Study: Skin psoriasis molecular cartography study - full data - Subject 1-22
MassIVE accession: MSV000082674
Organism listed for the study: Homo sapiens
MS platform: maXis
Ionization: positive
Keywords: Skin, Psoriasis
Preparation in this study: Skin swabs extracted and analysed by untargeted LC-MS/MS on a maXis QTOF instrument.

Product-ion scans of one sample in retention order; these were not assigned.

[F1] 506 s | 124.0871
{"msms": [[124.034, 17], [124.086, 100], [124.127, 9], [124.145, 6]]}

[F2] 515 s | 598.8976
{"msms": [[117.089, 50], [166.089, 49], [167.105, 50], [188.108, 48], [209.119, 55], [215.152, 43], [230.205, 57], [235.130, 43], [249.154, 44], [250.228, 52], [254.143, 50], [282.282, 51], [285.001, 54], [290.186, 42], [302.235, 40], [320.180, 49], [329.202, 61], [340.181, 42], [358.264, 56], [461.263, 54], [461.758, 41], [521.428, 43], [547.407, 49], [553.745, 49], [573.372, 50], [578.390, 45], [578.538, 45], [579.444, 53], [587.414, 92], [587.914, 40], [588.421, 43], [595.913, 79], [595.932, 83], [596.416, 99], [596.909, 53], [598.890, 100]]}

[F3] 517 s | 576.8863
{"msms": [[89.063, 43], [97.103, 41], [131.058, 63], [133.090, 47], [134.087, 41], [144.082, 53], [149.090, 38], [151.149, 42], [161.113, 47], [166.089, 44], [181.121, 41], [207.137, 40], [237.070, 43], [249.167, 40], [267.153, 36], [281.221, 43], [295.096, 45], [298.178, 59], [309.218, 43], [321.175, 76], [349.183, 55], [377.225, 39], [383.292, 49], [441.319, 49], [471.359, 46], [479.404, 43], [493.288, 37], [521.378, 45], [540.326, 48], [541.413, 43], [557.094, 47], [567.152, 44], [573.904, 73], [574.403, 67], [574.919, 49], [576.883, 100]]}

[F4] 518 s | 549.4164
{"msms": [[89.061, 84], [133.087, 92], [146.093, 39], [155.094, 43], [175.106, 38], [188.105, 32], [191.182, 33], [219.122, 34], [221.140, 68], [254.138, 34], [264.163, 32], [318.211, 34], [333.795, 33], [355.791, 36], [384.246, 40], [415.267, 33], [415.810, 38], [417.236, 61], [421.823, 35], [424.825, 34], [433.800, 33], [455.428, 33], [485.342, 45], [513.362, 38], [531.867, 33], [538.339, 35], [538.526, 36], [540.905, 65], [541.402, 35], [541.936, 43], [543.377, 79], [543.873, 43], [547.431, 38], [549.414, 100]]}

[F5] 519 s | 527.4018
{"msms": [[85.099, 32], [89.058, 85], [117.096, 38], [124.078, 31], [133.089, 100], [144.075, 40], [145.096, 34], [166.093, 69], [209.110, 32], [221.131, 32], [232.140, 32], [251.255, 32], [254.159, 41], [265.169, 37], [295.688, 36], [298.175, 33], [333.187, 30], [336.266, 46], [341.338, 40], [342.202, 31], [355.791, 81], [378.830, 42], [380.277, 31], [384.231, 31], [387.147, 40], [395.221, 50], [395.294, 42], [395.714, 38], [403.239, 39], [489.330, 63], [519.388, 49], [519.877, 32], [521.367, 59], [521.870, 60], [524.270, 30], [527.401, 63]]}

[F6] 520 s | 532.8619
{"msms": [[89.060, 85], [103.047, 68], [133.087, 97], [175.128, 73], [177.117, 89], [221.137, 73], [232.128, 81], [234.171, 52], [239.088, 71], [247.141, 84], [253.995, 85], [263.163, 94], [279.159, 81], [293.208, 69], [315.272, 74], [334.199, 68], [373.186, 66], [375.194, 60], [382.802, 76], [395.018, 53], [458.314, 64], [465.282, 45], [469.351, 81], [479.322, 63], [485.325, 53], [525.290, 48], [530.337, 100], [530.377, 87], [530.882, 81], [532.864, 90]]}

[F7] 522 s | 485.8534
{"msms": [[89.062, 18], [99.042, 15], [113.059, 15], [127.074, 16], [133.086, 20], [148.119, 16], [157.104, 20], [175.111, 16], [177.111, 37], [179.972, 20], [193.121, 41], [194.129, 27], [195.153, 20], [211.133, 100], [212.133, 17], [217.119, 16], [233.113, 15], [241.139, 17], [255.145, 15], [274.175, 18], [280.808, 15], [303.758, 16], [316.798, 20], [336.809, 16], [350.228, 16], [351.210, 27], [351.710, 15], [377.213, 15], [393.213, 14], [400.811, 16], [402.002, 25], [402.843, 15], [423.163, 14], [474.866, 18], [477.353, 16], [478.338, 16]]}

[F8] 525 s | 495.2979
{"msms": [[93.070, 7], [95.083, 7], [106.039, 6], [127.108, 7], [146.112, 9], [159.116, 8], [172.822, 5], [189.085, 5], [192.107, 7], [206.114, 4], [207.137, 7], [227.961, 5], [241.189, 4], [258.241, 5], [261.918, 4], [296.132, 3], [324.322, 5], [363.324, 6], [364.198, 7], [391.469, 4], [401.722, 5], [449.368, 7], [451.387, 6], [453.364, 4], [456.527, 6], [464.363, 5], [475.326, 6], [477.369, 7], [482.315, 2], [488.456, 2], [490.294, 2], [492.367, 6], [492.449, 7], [493.366, 5], [495.301, 100]]}

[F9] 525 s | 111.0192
{"msms": [[97.007, 100], [100.957, 60], [109.030, 91]]}

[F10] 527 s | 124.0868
{"msms": [[82.030, 13], [124.086, 100]]}

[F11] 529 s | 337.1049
{"msms": [[137.129, 39], [195.072, 34], [242.881, 61], [252.871, 30], [337.105, 100]]}

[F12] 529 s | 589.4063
{"msms": [[123.084, 27], [161.081, 24], [168.045, 22], [188.790, 33], [213.148, 26], [226.945, 23], [247.147, 31], [249.110, 21], [263.161, 22], [264.173, 24], [278.189, 25], [282.289, 27], [291.200, 22], [293.719, 29], [315.146, 33], [321.237, 30], [333.167, 23], [333.204, 25], [334.169, 27], [365.332, 23], [377.218, 24], [383.304, 29], [399.348, 27], [411.377, 22], [418.246, 28], [474.318, 47], [475.330, 25], [477.335, 22], [529.330, 24], [571.465, 24], [586.435, 26], [586.515, 24], [586.923, 22], [587.391, 38], [587.515, 23], [589.406, 100]]}
